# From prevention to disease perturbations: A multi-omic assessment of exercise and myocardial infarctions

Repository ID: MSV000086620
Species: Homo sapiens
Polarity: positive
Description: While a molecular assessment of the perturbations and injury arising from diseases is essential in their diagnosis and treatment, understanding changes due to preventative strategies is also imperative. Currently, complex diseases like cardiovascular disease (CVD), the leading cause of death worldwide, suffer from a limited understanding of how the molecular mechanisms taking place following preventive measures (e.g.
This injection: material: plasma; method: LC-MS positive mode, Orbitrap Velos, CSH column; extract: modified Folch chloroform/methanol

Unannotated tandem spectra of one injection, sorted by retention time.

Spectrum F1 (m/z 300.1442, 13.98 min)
mz_array = [283.2202, 282.2260, 281.2950, 264.1762, 258.9693, 258.1251, 257.2672, 254.2298, 242.2743, 239.8801, 226.2846, 215.0071, 210.9386, 205.1451, 200.2416, 171.9111, 105.1234, 89.1084];
intensity_array = [999, 820, 124, 306, 143, 222, 276, 221, 102, 385, 150, 83, 137, 89, 141, 201, 79, 108];

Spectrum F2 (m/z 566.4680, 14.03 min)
mz_array = [566.4691, 547.4570, 537.4722, 510.4066, 509.4031, 508.3975, 451.3256, 272.2861, 271.2827, 270.2797, 266.1476, 265.1443, 237.1492, 221.1177];
intensity_array = [999, 103, 49, 132, 589, 199, 77, 79, 807, 749, 90, 103, 34, 50];

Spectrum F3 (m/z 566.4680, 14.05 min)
mz_array = [548.4309, 547.4582, 537.4961, 510.3683, 509.4584, 508.7498, 272.2769, 271.3055, 266.2959, 265.2636];
intensity_array = [51, 249, 55, 159, 999, 414, 49, 657, 43, 56];

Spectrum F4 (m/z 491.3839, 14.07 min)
mz_array = [483.0770, 474.2796, 473.4080, 472.5145, 455.2333, 447.3405, 435.2795, 433.1883, 417.2899, 406.0446, 371.2108, 364.0457, 341.3250, 340.4084, 270.2920, 268.2316, 265.1904, 252.2984];
intensity_array = [319, 143, 999, 682, 77, 56, 71, 156, 65, 57, 58, 82, 184, 114, 239, 60, 250, 224];

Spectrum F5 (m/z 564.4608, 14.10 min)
mz_array = [546.4025, 536.4427, 508.3509, 507.3212, 270.2484, 265.1382];
intensity_array = [209, 51, 955, 115, 999, 80];

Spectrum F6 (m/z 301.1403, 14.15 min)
mz_array = [283.2167, 273.1635, 265.1697, 259.2122, 256.2453, 255.2156, 245.1328, 243.0250, 241.0182, 240.0707, 237.1445, 217.1916, 171.0780, 163.0160, 129.1421, 103.0950, 99.0102, 97.0894];
intensity_array = [999, 245, 74, 204, 160, 234, 562, 351, 426, 350, 207, 114, 268, 98, 57, 60, 61, 96];

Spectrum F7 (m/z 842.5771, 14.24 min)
mz_array = [731.8060, 659.4510, 656.9149, 610.9507, 443.3722, 355.3211, 257.0480, 257.0328, 255.9870, 240.9954, 184.0730, 134.8371];
intensity_array = [52, 153, 51, 70, 68, 67, 49, 46, 75, 77, 999, 63];

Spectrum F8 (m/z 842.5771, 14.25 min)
mz_array = [842.5791, 824.7639, 806.5099, 784.4413, 783.5267, 782.4174, 781.2977, 761.7880, 760.5261, 757.3973, 724.6443, 722.7637, 722.0024, 702.6695, 659.5530, 614.7890, 562.2869, 184.1008];
intensity_array = [999, 302, 113, 92, 589, 331, 69, 65, 64, 290, 135, 178, 86, 95, 97, 63, 105, 128];

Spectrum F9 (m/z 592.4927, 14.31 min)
mz_array = [574.4880, 321.1848, 298.3231];
intensity_array = [352, 181, 999];

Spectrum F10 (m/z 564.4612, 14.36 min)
mz_array = [546.4657, 508.4247, 270.2794, 265.1539];
intensity_array = [197, 336, 999, 127];

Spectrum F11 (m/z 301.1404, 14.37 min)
mz_array = [285.0205, 284.2869, 283.0380, 282.2418, 272.8399, 245.0810, 243.1013, 241.9407, 241.1099, 239.9588, 227.2679, 195.1433, 170.9179, 161.0926, 141.9943, 124.0526, 119.1590, 88.0823];
intensity_array = [108, 82, 999, 769, 291, 790, 147, 112, 407, 88, 276, 142, 90, 184, 82, 97, 91, 81];

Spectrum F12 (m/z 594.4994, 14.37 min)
mz_array = [594.5004, 576.4910, 575.4870, 322.2099, 321.2065, 300.3173, 299.3141, 298.3109, 184.0737, 104.1070];
intensity_array = [999, 37, 159, 180, 147, 57, 640, 524, 29, 55];

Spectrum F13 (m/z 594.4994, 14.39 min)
mz_array = [576.4755, 575.4930, 322.2289, 321.2244, 300.2993, 299.2910, 298.3358];
intensity_array = [201, 608, 198, 148, 97, 999, 828];

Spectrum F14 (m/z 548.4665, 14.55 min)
mz_array = [492.4203, 305.1795, 270.2820, 219.1892];
intensity_array = [97, 89, 999, 196];

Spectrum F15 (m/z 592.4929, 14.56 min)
mz_array = [575.4719, 574.5044, 382.2722, 321.2028, 298.3034];
intensity_array = [82, 478, 77, 309, 999];

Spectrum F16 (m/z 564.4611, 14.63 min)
mz_array = [546.4286, 536.4522, 508.4021, 507.6870, 270.3215, 265.2918, 237.2687];
intensity_array = [270, 51, 682, 164, 999, 114, 46];

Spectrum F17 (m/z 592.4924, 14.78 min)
mz_array = [574.5024, 382.2870, 321.2007, 298.3300];
intensity_array = [422, 40, 268, 999];

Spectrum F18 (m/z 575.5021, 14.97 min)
mz_array = [575.5092, 519.4328, 501.4742, 319.2477, 301.3063, 263.1854, 245.1973, 239.1484, 189.0938, 177.1132, 175.0749, 163.1308, 161.0958, 149.1292, 147.0611, 137.0556, 135.0587, 123.0481];
intensity_array = [636, 109, 255, 973, 117, 999, 260, 607, 103, 107, 167, 200, 151, 143, 102, 119, 128, 119];

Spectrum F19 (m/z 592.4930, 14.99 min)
mz_array = [592.5014, 575.4520, 574.4081, 536.4093, 382.1920, 321.1940, 299.2718, 298.2638];
intensity_array = [625, 167, 450, 194, 40, 235, 95, 999];

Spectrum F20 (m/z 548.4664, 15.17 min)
mz_array = [548.4604, 492.4073, 305.1574, 270.2640, 219.1789];
intensity_array = [331, 105, 123, 999, 271];

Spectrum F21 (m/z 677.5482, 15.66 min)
mz_array = [186.0776, 185.0769, 184.0734];
intensity_array = [117, 265, 999];

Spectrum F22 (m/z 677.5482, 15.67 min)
mz_array = [658.4993, 184.9931, 184.0325];
intensity_array = [112, 192, 999];

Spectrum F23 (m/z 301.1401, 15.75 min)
mz_array = [283.1713, 282.2523, 271.1666, 255.1836, 245.0604, 243.0991, 241.9904, 241.1485, 233.1850, 227.1579, 214.0859, 207.2497, 201.9940, 199.2444, 193.2306, 191.2055, 189.2080, 163.0924];
intensity_array = [999, 865, 60, 114, 849, 151, 166, 177, 117, 76, 144, 75, 114, 115, 126, 88, 199, 96];

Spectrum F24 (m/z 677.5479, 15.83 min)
mz_array = [186.0775, 185.0767, 184.0732];
intensity_array = [128, 251, 999];

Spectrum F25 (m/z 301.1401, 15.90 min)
mz_array = [284.2714, 283.1483, 282.2872, 259.0206, 256.2713, 255.3063, 245.1299, 243.2174, 242.1143, 241.0561, 234.9060, 218.9473, 213.0901, 195.0638, 177.2063, 171.0676, 165.0890, 149.1206];
intensity_array = [75, 999, 490, 96, 106, 203, 447, 117, 109, 633, 60, 72, 182, 67, 84, 143, 73, 69];

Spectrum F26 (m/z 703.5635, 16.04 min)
mz_array = [684.5369, 184.9830, 184.1063];
intensity_array = [126, 194, 999];

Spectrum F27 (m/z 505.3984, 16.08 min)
mz_array = [497.0029, 488.4348, 487.5185, 473.3664, 447.1438, 433.8526, 392.9710, 281.1868, 245.1684, 221.1777];
intensity_array = [999, 62, 576, 58, 52, 50, 40, 63, 44, 51];

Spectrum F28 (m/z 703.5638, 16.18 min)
mz_array = [685.5302, 684.5819, 185.0152, 184.0225];
intensity_array = [50, 128, 204, 999];

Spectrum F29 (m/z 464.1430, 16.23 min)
mz_array = [431.0876, 361.0255, 360.0306, 359.0273, 343.0146, 342.0171, 341.0152, 326.9807, 149.0448, 147.0649];
intensity_array = [176, 425, 77, 57, 999, 159, 219, 46, 192, 82];

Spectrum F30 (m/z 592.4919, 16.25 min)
mz_array = [574.5189, 536.4407, 298.3131, 265.1365];
intensity_array = [139, 227, 999, 74];
